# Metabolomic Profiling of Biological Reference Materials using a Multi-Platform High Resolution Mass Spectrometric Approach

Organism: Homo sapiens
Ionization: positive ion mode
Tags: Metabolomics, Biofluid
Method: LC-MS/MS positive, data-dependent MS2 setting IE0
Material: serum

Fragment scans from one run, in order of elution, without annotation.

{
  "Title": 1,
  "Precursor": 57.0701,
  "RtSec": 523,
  "mz": [53.0025],
  "y": [100.0]
}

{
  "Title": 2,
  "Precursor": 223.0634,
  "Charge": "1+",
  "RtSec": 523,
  "mz": [223.0629,199.9966,207.0306,149.0956,58.9761],
  "y": [100.0,10.5,6.4,5.0,4.4]
}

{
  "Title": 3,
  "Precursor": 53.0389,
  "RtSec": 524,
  "mz": [53.0389,51.0233,50.0155],
  "y": [100.0,8.7,1.4]
}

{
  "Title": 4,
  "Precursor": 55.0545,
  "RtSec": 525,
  "mz": [55.0546,53.0390,53.0026],
  "y": [100.0,35.5,15.8]
}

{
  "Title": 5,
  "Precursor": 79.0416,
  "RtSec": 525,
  "mz": [79.0416,56.9651,53.0025,55.0182,67.5099,76.5152,52.0311,71.0128,53.0390],
  "y": [100.0,53.0,45.3,17.4,10.8,9.9,7.4,3.3,2.7]
}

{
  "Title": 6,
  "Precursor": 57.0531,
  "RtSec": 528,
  "mz": [57.0531,53.0026],
  "y": [100.0,1.7]
}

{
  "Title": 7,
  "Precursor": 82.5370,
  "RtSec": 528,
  "mz": [71.0292,80.0344,55.0545,58.9981,77.0083,60.0216],
  "y": [100.0,51.6,22.8,14.1,11.2,5.0]
}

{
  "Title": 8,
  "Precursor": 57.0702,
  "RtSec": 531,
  "mz": [53.0026],
  "y": [100.0]
}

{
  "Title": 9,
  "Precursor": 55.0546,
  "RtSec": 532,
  "mz": [55.0546,53.0389,53.0025,51.0233],
  "y": [100.0,33.8,15.6,2.0]
}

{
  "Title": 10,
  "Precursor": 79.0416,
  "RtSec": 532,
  "mz": [79.0417,56.9651,53.0026,55.0182,76.5152,52.0311,67.5100,71.0128,54.0103,50.0156],
  "y": [100.0,47.4,42.3,16.7,14.1,9.6,8.2,3.5,3.2,2.5]
}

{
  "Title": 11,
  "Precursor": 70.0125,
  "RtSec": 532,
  "mz": [56.9651,67.5100],
  "y": [100.0,23.0]
}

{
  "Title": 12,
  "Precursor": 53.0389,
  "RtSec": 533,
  "mz": [53.0389,51.0233,50.0155],
  "y": [100.0,8.5,1.6]
}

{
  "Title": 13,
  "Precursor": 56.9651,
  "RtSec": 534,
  "mz": [56.9651,53.0025],
  "y": [100.0,2.5]
}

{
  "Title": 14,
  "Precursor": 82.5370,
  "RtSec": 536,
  "mz": [71.0291,80.0343,55.0546,58.9981,77.0082,60.0218,53.0026,62.0237],
  "y": [100.0,50.4,26.3,12.7,12.6,7.7,5.0,4.1]
}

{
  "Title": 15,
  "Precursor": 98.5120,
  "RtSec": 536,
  "mz": [56.9651,87.0040,72.9370,81.0697,71.0492,90.9475,69.0336],
  "y": [100.0,13.8,6.8,5.8,4.9,4.7,4.3]
}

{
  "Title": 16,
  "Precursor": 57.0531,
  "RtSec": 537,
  "mz": [57.0531,53.0025],
  "y": [100.0,1.6]
}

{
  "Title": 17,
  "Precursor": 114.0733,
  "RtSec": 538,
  "mz": [72.9371,91.0573,90.9476,73.0468,108.9582,72.0808],
  "y": [100.0,77.1,63.9,18.0,15.2,9.1]
}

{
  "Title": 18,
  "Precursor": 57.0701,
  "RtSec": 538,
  "mz": [53.0027],
  "y": [100.0]
}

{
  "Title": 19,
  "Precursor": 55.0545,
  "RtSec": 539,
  "mz": [55.0546,53.0389,53.0025],
  "y": [100.0,37.3,14.6]
}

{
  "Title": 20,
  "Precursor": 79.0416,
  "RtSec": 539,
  "mz": [79.0416,56.9651,53.0026,55.0182,76.5152,67.5100,52.0311,53.0389,64.0185,51.0233],
  "y": [100.0,48.9,46.8,14.8,11.0,10.4,9.0,2.6,2.1,2.1]
}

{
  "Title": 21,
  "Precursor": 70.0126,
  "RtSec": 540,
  "mz": [56.9651,67.5100],
  "y": [100.0,27.6]
}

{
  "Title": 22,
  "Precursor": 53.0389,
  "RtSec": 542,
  "mz": [53.0389,51.0233,50.0154],
  "y": [100.0,7.2,1.9]
}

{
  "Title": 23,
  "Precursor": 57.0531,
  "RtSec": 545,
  "mz": [57.0531,53.0026],
  "y": [100.0,1.9]
}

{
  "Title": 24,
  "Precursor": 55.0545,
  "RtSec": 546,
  "mz": [55.0545,53.0389,53.0025],
  "y": [100.0,39.6,15.4]
}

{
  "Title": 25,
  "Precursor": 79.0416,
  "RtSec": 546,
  "mz": [79.0417,53.0025,56.9651,55.0182,76.5152,67.5099,52.0311,71.0128,53.0390,50.0154],
  "y": [100.0,48.5,44.4,15.8,10.6,8.7,7.8,3.2,2.8,2.0]
}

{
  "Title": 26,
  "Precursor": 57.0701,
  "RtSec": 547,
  "mz": [53.0026],
  "y": [100.0]
}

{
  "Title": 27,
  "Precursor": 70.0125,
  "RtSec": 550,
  "mz": [56.9650,67.5100],
  "y": [100.0,22.0]
}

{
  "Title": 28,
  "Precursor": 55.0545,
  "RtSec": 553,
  "mz": [55.0545,53.0389,53.0026,53.0137,51.0232],
  "y": [100.0,38.6,17.4,2.4,1.7]
}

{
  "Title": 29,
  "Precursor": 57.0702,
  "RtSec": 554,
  "mz": [53.0025],
  "y": [100.0]
}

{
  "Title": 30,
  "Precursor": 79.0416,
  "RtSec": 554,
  "mz": [79.0416,53.0025,56.9650,55.0182,76.5152,67.5100,52.0311,71.0128,53.0389],
  "y": [100.0,46.2,43.2,13.9,13.8,10.9,10.1,2.4,2.1]
}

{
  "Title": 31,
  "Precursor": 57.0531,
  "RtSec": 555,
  "mz": [57.0531,53.0026],
  "y": [100.0,1.4]
}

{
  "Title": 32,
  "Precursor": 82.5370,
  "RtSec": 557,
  "mz": [71.0291,80.0343,55.0545,77.0082,58.9980,69.0270],
  "y": [100.0,42.5,22.8,12.2,10.7,5.4]
}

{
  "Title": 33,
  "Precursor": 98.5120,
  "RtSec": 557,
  "mz": [56.9651,87.0040,72.9371,71.0492,81.0698,96.0093,69.0335],
  "y": [100.0,11.4,6.4,5.1,4.7,4.6,4.1]
}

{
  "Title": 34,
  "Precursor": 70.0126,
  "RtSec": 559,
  "mz": [56.9650,67.5099],
  "y": [100.0,22.8]
}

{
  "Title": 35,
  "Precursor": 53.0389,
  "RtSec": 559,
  "mz": [53.0389,51.0233,50.0156],
  "y": [100.0,6.7,2.3]
}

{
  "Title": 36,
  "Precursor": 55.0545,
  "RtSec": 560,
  "mz": [55.0545,53.0389,53.0025,51.0233],
  "y": [100.0,36.8,17.3,1.6]
}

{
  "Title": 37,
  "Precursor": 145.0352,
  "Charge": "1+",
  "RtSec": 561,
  "mz": [122.0192,121.9661,99.0441,97.0075,71.0491,127.0388,62.9293],
  "y": [100.0,39.5,17.9,7.9,4.3,4.0,4.0]
}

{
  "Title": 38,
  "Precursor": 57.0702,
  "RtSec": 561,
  "mz": [53.0026],
  "y": [100.0]
}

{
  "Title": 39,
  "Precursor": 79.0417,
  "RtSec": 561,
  "mz": [79.0416,53.0026,56.9651,55.0182,52.0311,67.5100,76.5152,71.0128,54.0104,51.0233],
  "y": [100.0,48.7,42.6,15.7,10.2,8.9,8.0,3.8,2.6,2.0]
}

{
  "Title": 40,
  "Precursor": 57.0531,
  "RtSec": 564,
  "mz": [57.0531,53.0026],
  "y": [100.0,1.9]
}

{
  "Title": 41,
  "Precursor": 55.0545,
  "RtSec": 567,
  "mz": [55.0545,53.0389,53.0025,51.0233],
  "y": [100.0,34.5,15.2,2.4]
}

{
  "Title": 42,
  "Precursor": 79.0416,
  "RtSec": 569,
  "mz": [79.0416,53.0026,56.9651,55.0182,76.5152,52.0311,67.5100,53.0389,71.0128,64.0183],
  "y": [100.0,46.8,43.3,16.1,9.5,9.1,8.1,2.8,2.7,2.0]
}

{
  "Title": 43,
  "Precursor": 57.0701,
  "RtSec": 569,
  "mz": [53.0025],
  "y": [100.0]
}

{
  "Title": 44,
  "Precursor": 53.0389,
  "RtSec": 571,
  "mz": [53.0389,51.0233,50.0155],
  "y": [100.0,7.1,1.0]
}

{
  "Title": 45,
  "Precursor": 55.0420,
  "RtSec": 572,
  "mz": [53.0389,55.0420,53.0025,51.0232],
  "y": [100.0,57.1,51.8,4.2]
}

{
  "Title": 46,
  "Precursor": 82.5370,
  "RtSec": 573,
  "mz": [71.0291,80.0343,55.0545,77.0083,58.9981,60.0217,56.9650,62.0238],
  "y": [100.0,46.7,20.2,11.8,10.0,8.8,4.8,4.4]
}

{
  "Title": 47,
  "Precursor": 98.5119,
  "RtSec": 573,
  "mz": [56.9651,87.0040,81.0698,71.0492,72.9371,71.0605],
  "y": [100.0,9.7,5.1,5.0,4.3,4.1]
}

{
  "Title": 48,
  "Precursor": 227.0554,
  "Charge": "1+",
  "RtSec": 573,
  "mz": [227.0554,126.0914,90.9766,148.0727],
  "y": [100.0,44.9,5.7,3.1]
}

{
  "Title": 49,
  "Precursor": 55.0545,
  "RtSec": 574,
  "mz": [55.0545,53.0389,53.0025],
  "y": [100.0,35.3,17.0]
}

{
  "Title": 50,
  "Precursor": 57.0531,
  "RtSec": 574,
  "mz": [57.0531,53.0025],
  "y": [100.0,1.3]
}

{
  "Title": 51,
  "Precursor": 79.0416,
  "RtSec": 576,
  "mz": [79.0416,53.0025,56.9651,55.0182,76.5151,52.0311,67.5100,71.0128],
  "y": [100.0,47.1,36.1,15.1,10.8,9.7,9.7,3.0]
}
